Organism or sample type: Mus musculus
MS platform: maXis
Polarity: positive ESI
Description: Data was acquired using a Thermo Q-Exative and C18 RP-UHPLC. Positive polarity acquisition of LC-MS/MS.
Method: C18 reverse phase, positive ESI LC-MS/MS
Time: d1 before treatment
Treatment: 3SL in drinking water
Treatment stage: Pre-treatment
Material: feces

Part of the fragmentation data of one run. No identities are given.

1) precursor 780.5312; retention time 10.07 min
780.5308	100
732.1538	4
731.8313	8
726.8166	5
702.4808	3
687.4623	3
580.3583	3
563.3698	4
521.3331	3
505.8217	3
432.2791	3
417.2690	4
410.2620	3
157.1046	3

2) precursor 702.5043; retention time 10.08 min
702.5033	100
699.5073	1
679.4870	1
490.3334	1
475.3275	1
461.3138	1
447.3199	2
433.2918	1
432.2912	1
403.2697	1
389.2660	2
313.2115	2
133.0911	2
117.0966	2

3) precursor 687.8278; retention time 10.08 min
687.8285	100
639.4612	2
622.4462	1
621.4464	1
507.3332	1
478.3241	1
463.3135	1
447.3121	2
395.7684	2
389.2679	1
377.2348	1
275.1636	1
117.0954	1
87.0466	1

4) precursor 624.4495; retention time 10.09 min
624.4492	100
622.0618	13
607.4281	2
540.0290	2
503.3488	2
491.3428	2
489.3512	2
447.3106	2
431.3018	2
402.2755	3
389.2661	2
344.2316	2
313.2107	2
115.0794	2

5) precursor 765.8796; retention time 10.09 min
765.8806	100
762.8727	2
719.5035	3
717.5140	3
717.1749	5
716.8404	3
712.1663	2
519.3484	3
490.3397	3
461.3122	3
446.3072	3
388.2620	3
175.1434	2
151.0881	2

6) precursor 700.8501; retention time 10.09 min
699.2484	61
699.0082	49
698.1666	63
697.8242	82
697.4919	72
697.1569	100
563.4009	39
467.3283	51
438.3120	40
432.2863	34
403.2668	34
389.2689	69
313.2096	52
133.0921	36

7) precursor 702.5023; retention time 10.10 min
702.5033	100
699.5020	2
680.4843	1
621.4417	2
609.4080	1
563.4050	1
505.3545	2
461.3109	2
447.3137	2
409.2823	1
389.2690	2
351.2368	1
175.1405	1
151.0928	2

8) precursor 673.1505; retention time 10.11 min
673.1491	100
671.4738	3
653.4648	2
652.4656	1
624.4558	1
579.3962	1
505.3583	2
446.3005	3
431.7974	2
424.2865	2
347.2237	2
337.2246	2
331.2195	2
175.1432	2

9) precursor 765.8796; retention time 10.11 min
765.8784	100
764.2368	2
763.5410	2
717.8483	2
717.1773	4
711.4910	2
687.4670	3
599.9075	2
453.3065	4
418.2794	2
417.2986	2
359.2359	2
144.0839	3
133.0915	2

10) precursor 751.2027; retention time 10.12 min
751.2017	100
749.1760	2
739.5113	2
702.8383	4
702.4974	5
702.1638	4
687.8323	3
651.4573	2
613.4279	3
377.2292	3
374.7481	2
177.1236	2
173.1242	2
117.0947	2

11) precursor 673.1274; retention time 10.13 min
673.1282	100
671.4473	2
621.4242	2
549.3625	1
505.3406	2
504.3342	2
496.3418	1
447.2979	2
446.2913	2
438.2899	1
417.2697	2
389.2545	2
117.0918	3
99.0825	1

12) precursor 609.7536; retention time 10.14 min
609.7532	100
563.3815	2
505.3406	2
467.3121	2
448.2990	3
447.2988	3
438.2964	2
409.7762	2
389.2541	3
371.2381	2
331.2104	3
313.2030	2
117.0928	4
108.0876	4

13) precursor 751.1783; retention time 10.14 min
751.1793	100
749.5403	2
708.2208	2
702.8147	3
702.4802	3
702.1337	2
697.4636	3
606.4006	2
547.3513	2
526.8488	2
446.2799	2
432.2754	2
425.2775	2
87.0446	2

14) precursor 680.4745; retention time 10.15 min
497.8231	55
497.3257	80
468.3076	63
467.8188	53
447.2990	100
438.7963	99
438.2901	92
409.2693	67
391.2387	62
389.2512	60
380.2434	64
333.1986	53
313.2024	57
117.0930	100

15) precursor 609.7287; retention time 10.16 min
609.7275	100
563.3571	4
545.3375	2
505.3155	3
487.8045	1
447.2775	1
409.2507	3
389.2390	4
380.7289	1
380.2299	1
331.2018	2
313.1870	2
175.1265	1
117.0870	1

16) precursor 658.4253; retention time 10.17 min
658.4257	100
656.9133	2
563.3572	3
545.3455	2
540.3348	2
453.7831	2
447.2812	2
429.2670	2
389.2401	2
380.2306	2
371.2255	2
361.2071	3
117.0878	4
108.0805	2

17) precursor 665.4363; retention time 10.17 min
505.3156	100
504.3152	60
475.7866	48
475.2922	59
467.2925	54
447.2789	64
446.7750	53
446.2689	71
429.2714	48
417.2466	52
405.2406	47
388.2299	52
380.2354	64
330.1880	46

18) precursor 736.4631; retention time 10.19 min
736.4644	100
697.1647	2
688.0981	2
687.7653	2
687.4267	2
682.4154	2
541.3284	2
446.2626	2
435.2373	2
419.2399	2
389.2328	2
313.1826	2
133.0800	2
115.0707	1

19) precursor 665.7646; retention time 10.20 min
643.4225	40
610.0485	42
505.3082	54
504.3065	44
467.7848	50
467.2920	53
463.2639	44
438.2697	47
409.2502	42
405.2320	50
389.2354	100
388.7245	40
255.1501	49
117.0857	47

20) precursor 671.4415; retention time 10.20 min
668.7606	57
668.4103	93
668.0914	63
621.3970	50
505.3137	53
475.2868	72
447.2741	100
446.2655	50
417.2500	64
389.2362	54
388.7267	81
331.1946	53
194.1144	56
117.0839	62

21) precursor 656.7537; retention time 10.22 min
651.3993	68
621.3864	61
609.7128	64
505.3055	77
447.2686	100
419.2352	59
409.7418	59
395.2280	66
389.2272	85
380.2217	50
361.1986	76
313.1808	54
186.1166	52
117.0844	66

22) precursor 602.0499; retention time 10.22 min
505.3095	100
487.2897	42
467.7826	56
467.2826	81
447.2717	90
438.2651	48
409.7413	48
409.2453	93
389.2358	97
380.7267	61
380.2251	53
351.2040	51
313.1762	66
186.1137	39

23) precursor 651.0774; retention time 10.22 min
511.3019	72
482.2832	62
452.2656	55
447.2647	100
424.7456	70
419.2406	71
409.2390	64
389.2301	50
380.2257	65
361.1971	53
244.1590	48
186.1130	56
175.1232	55
117.0841	52

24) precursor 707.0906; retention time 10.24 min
707.0905	100
675.3946	2
659.0662	2
658.7278	2
658.3928	2
658.0554	2
511.8083	2
511.2943	2
504.2921	2
482.7811	2
391.2008	2
291.1880	1
117.0811	2
108.0776	1

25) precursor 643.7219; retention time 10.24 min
643.7200	100
641.8705	2
639.9559	2
621.3787	2
496.2835	2
467.2733	2
461.2708	3
438.2543	3
409.2305	2
402.2262	3
380.7186	2
380.2184	2
175.1206	2
117.0814	3

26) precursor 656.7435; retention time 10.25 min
621.3785	67
564.3375	61
549.3151	58
511.7956	59
505.2951	69
453.2615	92
447.2605	87
433.2426	81
424.7395	71
424.2384	96
409.2440	63
389.2201	100
313.1735	66
115.0656	59

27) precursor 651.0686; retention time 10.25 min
649.3846	61
496.2837	45
467.2726	63
453.2576	71
447.2609	71
438.2570	64
424.2358	49
419.2312	56
395.2209	100
389.2222	65
380.2156	46
371.2118	43
366.1995	45
233.1529	41

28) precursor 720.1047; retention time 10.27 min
717.4216	31
717.0817	53
716.7521	49
716.4092	100
621.3656	26
548.2999	34
505.2928	43
490.2704	43
447.2532	51
409.2331	25
389.2190	26
351.1927	29
313.1702	25
117.0811	29

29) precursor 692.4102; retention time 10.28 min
692.4073	100
672.7202	2
652.8889	2
644.3783	2
644.0452	3
643.3813	2
622.3820	2
503.2721	2
496.7820	2
447.2548	2
424.2358	2
389.2130	3
117.0826	2
108.0772	3

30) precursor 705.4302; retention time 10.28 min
702.4108	100
701.7385	83
658.7225	45
658.3879	52
658.0529	61
526.2913	42
505.2859	51
496.7935	44
447.2580	41
438.2470	50
409.2309	61
389.2181	42
380.2137	47
117.0823	41

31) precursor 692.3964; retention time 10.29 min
692.3964	100
644.3748	2
643.6965	3
643.3654	2
475.7619	1
475.2513	2
447.2520	1
424.2292	1
409.2199	1
389.2123	2
361.1799	2
117.0779	2
108.0739	2
87.0342	1

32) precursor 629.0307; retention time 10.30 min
629.0282	100
627.3544	4
503.2666	2
447.2480	2
438.2416	2
437.2479	2
429.2401	2
400.2227	2
389.2059	3
371.2006	2
313.1612	2
158.9449	2
115.0631	2
108.0750	5

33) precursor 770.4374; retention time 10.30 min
770.4370	100
753.4210	4
735.9242	3
722.4019	5
722.0787	10
721.7399	16
721.4164	6
706.7305	4
695.3737	4
643.6899	4
424.2236	4
403.2187	4
172.0924	3
158.9523	5

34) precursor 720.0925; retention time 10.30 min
717.0685	96
716.7321	100
716.3975	93
679.3945	59
563.3198	46
505.2845	56
496.2768	42
493.2471	41
461.7395	49
447.2506	67
432.2249	60
409.2288	43
374.1868	44
371.1985	45

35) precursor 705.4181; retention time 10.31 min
702.3965	81
702.0624	91
701.7281	100
468.2489	90
447.2469	70
439.2303	63
438.7428	59
438.2427	61
409.7266	74
409.2242	83
389.2108	76
381.1991	53
371.2008	60
186.1045	63

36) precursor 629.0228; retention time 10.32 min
629.0226	100
627.3326	2
621.3388	2
563.3085	2
505.2728	3
467.2563	2
447.2425	3
438.7371	2
409.2184	2
389.2054	3
380.2005	2
351.1848	3
313.1642	2
108.0737	2

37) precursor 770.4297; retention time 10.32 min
770.4295	100
751.0911	3
722.4009	2
722.0727	3
721.7385	4
721.4027	3
716.0612	4
707.0615	5
692.7348	3
692.3862	2
490.2509	3
439.2174	2
410.2064	3
405.1938	2

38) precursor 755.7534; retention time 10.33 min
755.7540	100
753.7209	3
711.6211	3
709.3964	3
708.0613	2
707.7193	3
707.3948	9
707.0637	5
706.7283	7
643.6884	3
637.3520	3
555.7994	3
526.7865	3
497.2542	2

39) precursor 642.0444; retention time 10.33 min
621.3433	73
564.3069	59
511.2756	60
491.2633	65
447.2452	56
445.2233	53
433.2301	56
431.2318	100
409.2185	72
389.2054	96
331.1729	63
186.1044	58
175.1126	65
117.0778	56

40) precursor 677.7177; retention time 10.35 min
677.7177	100
675.6171	2
675.3715	2
675.1147	2
674.8650	2
540.7892	2
505.2766	1
496.2655	1
487.2698	1
453.2408	1
447.2422	1
395.2041	2
380.2035	2
313.1667	2

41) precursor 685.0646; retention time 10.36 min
643.3621	57
629.0297	100
628.6912	70
505.2796	70
475.2544	55
447.2407	58
438.2409	80
417.2223	78
402.2119	64
389.2054	85
388.2004	64
347.1658	55
313.1638	67
117.0787	57

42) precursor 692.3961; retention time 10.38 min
692.3963	100
689.8776	1
689.6291	1
689.3848	2
563.3163	1
463.2366	1
447.2460	2
446.2342	2
438.2381	1
417.2188	1
409.2228	1
405.2054	1
389.2066	2
117.0775	1

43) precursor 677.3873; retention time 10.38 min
677.3867	100
675.3617	2
629.3566	2
629.0291	3
593.3240	1
564.3216	1
563.3113	2
482.2613	2
477.2533	1
453.2443	2
447.2452	3
438.7449	2
424.7191	1
395.2091	2

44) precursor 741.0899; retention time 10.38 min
741.0880	100
738.4094	3
737.4066	3
701.1302	4
700.6295	2
693.3930	3
693.0665	4
692.7290	6
692.3937	8
692.0587	4
475.2495	3
432.2180	2
388.2047	3
117.0791	4

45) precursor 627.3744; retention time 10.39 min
621.3523	72
563.3170	74
506.2863	48
505.2802	70
496.2782	80
467.2584	48
448.2490	48
447.2435	88
438.2411	100
409.2255	83
389.2138	79
380.2065	58
313.1635	56
117.0781	43

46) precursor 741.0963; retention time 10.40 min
741.0977	100
738.4421	2
700.8944	1
693.0714	2
692.7360	4
692.4057	3
692.0645	2
510.7901	1
482.2685	2
461.2473	2
432.2261	2
417.2296	2
366.1905	1
361.1836	1

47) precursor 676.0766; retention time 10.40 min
651.3682	61
629.3711	76
629.0331	94
628.6996	84
563.3219	54
505.2823	59
453.2488	52
447.2527	80
438.7454	57
409.2255	71
389.2133	97
380.2101	100
351.1904	55
313.1674	67

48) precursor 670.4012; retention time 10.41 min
482.2658	53
453.7547	78
453.2523	89
438.2427	58
424.2319	52
409.2275	65
395.2100	100
389.2158	61
380.2044	51
373.2033	63
366.1961	61
361.1877	62
313.1657	52
117.0803	51

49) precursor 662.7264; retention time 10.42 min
662.7266	100
659.3865	2
563.3323	2
460.2745	2
447.2475	2
438.2492	2
402.2270	2
389.2177	2
351.6953	3
313.1713	3
175.1190	2
157.1092	3
117.0803	6
99.0745	2

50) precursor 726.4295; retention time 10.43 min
726.4288	100
706.7382	2
678.7372	3
678.4094	3
678.0754	3
677.7366	6
677.4001	2
642.8757	2
584.3322	2
576.3268	2
453.7558	2
438.2509	2
410.2275	2
117.0827	2

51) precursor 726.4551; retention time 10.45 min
726.4559	100
678.7570	2
678.4207	2
678.0963	3
677.7581	3
677.4193	2
468.2768	2
446.2653	1
431.2562	2
410.7382	1
410.2479	2
380.2266	2
342.1963	2
233.1647	1

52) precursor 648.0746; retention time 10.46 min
648.0743	100
629.3895	4
629.0691	5
628.7214	8
496.3002	6
467.7822	7
447.2676	4
438.2628	5
435.2747	6
409.2500	6
408.2439	6
380.2280	4
215.1307	5
117.0863	5

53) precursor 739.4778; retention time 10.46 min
736.4567	79
736.1136	59
735.7858	100
725.4310	45
692.4269	43
692.0839	50
621.3923	42
490.2819	38
461.2642	42
403.2298	61
389.2295	57
373.2140	37
117.0837	47
115.0708	45

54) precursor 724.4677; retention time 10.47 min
722.1170	60
721.7764	69
721.4470	74
721.1055	100
678.4271	73
678.0880	95
677.7574	64
677.4305	77
526.3139	54
497.2977	54
447.2731	54
117.0845	70
99.0761	62
87.0399	55

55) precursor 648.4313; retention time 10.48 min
648.4314	100
621.4058	3
583.3762	2
563.3743	2
525.3468	3
505.3244	5
496.3257	2
467.2940	4
447.2817	5
409.2586	3
389.2487	3
351.2202	2
175.1306	3
117.0885	3

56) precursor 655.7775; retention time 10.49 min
545.3513	58
525.3403	56
491.3151	59
467.3014	63
460.7938	66
460.2952	100
447.2830	73
438.2802	58
433.2674	81
431.7772	73
431.2699	82
409.7589	65
331.2036	97
255.1541	60

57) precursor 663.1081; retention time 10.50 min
663.1078	100
607.3929	1
496.3188	2
491.3171	1
461.2971	1
460.7977	1
460.2938	2
447.2892	3
433.2685	2
402.2515	1
389.2440	1
380.2286	1
117.0875	1
115.0742	1

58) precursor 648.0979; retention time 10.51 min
648.0981	100
646.1641	2
645.9163	3
645.6652	3
645.4141	3
621.4091	2
525.3444	2
505.3271	2
496.3159	2
467.3038	2
447.2893	4
438.2812	3
409.2622	2
389.2481	2

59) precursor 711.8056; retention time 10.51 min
711.8058	100
663.7806	2
663.4417	2
663.1080	2
662.7787	1
563.3651	1
562.3605	1
504.3252	2
467.2992	1
463.2806	1
388.2381	1
373.2323	1
175.1311	2
108.0846	1

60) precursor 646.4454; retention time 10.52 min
621.4071	62
583.3839	33
563.3644	63
505.3273	53
467.7997	38
467.2986	45
447.2895	93
438.7793	33
438.2827	33
409.7602	33
409.2579	100
389.2451	43
331.2052	32
115.0728	42
